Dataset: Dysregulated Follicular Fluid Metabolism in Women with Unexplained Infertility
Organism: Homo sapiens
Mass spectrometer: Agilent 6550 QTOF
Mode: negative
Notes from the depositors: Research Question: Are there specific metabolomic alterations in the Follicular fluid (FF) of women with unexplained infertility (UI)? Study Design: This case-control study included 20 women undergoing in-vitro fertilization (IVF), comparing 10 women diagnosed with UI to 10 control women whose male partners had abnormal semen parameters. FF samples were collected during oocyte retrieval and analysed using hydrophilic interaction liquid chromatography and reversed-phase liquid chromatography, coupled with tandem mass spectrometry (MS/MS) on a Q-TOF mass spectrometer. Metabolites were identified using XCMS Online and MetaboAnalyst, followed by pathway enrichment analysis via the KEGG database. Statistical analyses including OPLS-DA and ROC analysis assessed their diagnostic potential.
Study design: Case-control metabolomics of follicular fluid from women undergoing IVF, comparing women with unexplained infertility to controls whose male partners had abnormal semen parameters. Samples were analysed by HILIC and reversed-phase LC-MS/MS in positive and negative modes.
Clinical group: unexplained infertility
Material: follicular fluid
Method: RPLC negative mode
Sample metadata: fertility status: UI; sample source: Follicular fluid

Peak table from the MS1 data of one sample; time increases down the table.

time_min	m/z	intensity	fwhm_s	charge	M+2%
7.11	310.991	9.4e2	23	-	-
7.11	373.234	8.1e2	29	-	-
7.11	205.836	7.2e2	51	-	-
7.11	206.989	7.1e2	20	-	-
7.11	194.985	6.9e2	30	-	-
7.11	228.882	6.1e2	13	-	-
7.11	653.029	4.8e2	14	-	-
7.15	368.986	1.5e3	42	-	-
7.15	372.989	1.4e3	36	-	-
7.15	356.985	1.4e3	54	-	-
7.15	352.988	1.2e3	32	-	-
7.15	420.989	1.1e3	34	-	-
7.15	140.950	7.2e2	70	-	-
7.15	425.195	6.4e2	30	-	-
7.15	377.079	6.3e2	20	-	-
7.15	383.155	6.1e2	35	-	-
7.15	200.995	5.7e2	31	-	-
7.20	386.985	1.8e3	123	-	-
7.20	368.981	1.5e3	43	-	-
7.20	221.842	1.4e3	83	-	-
7.20	430.992	1.4e3	29	-	-
7.20	242.981	1.4e3	52	-	-
7.20	390.986	1.4e3	57	-	-
7.20	493.276	1.2e3	18	-	-
7.20	184.874	8.7e2	35	-	-
7.20	607.012	8.7e2	27	-	-
7.20	176.884	8.3e2	68	-	-
7.20	176.925	7.0e2	11	-	-
7.20	164.995	6.0e2	20	-	-
7.21	328.980	1.4e3	27	-	-
7.21	388.983	1.4e3	45	-	-
7.21	376.988	1.4e3	61	-	-
7.21	313.232	1.4e3	45	-	-
7.21	470.302	1.4e3	18	-	-
7.21	446.983	1.2e3	26	-	-
7.21	352.977	1.1e3	25	-	-
7.21	607.256	1.1e3	26	-	-
7.21	495.328	1.0e3	26	-	-
7.21	270.981	1.0e3	26	-	-
7.21	475.238	9.6e2	38	-	-
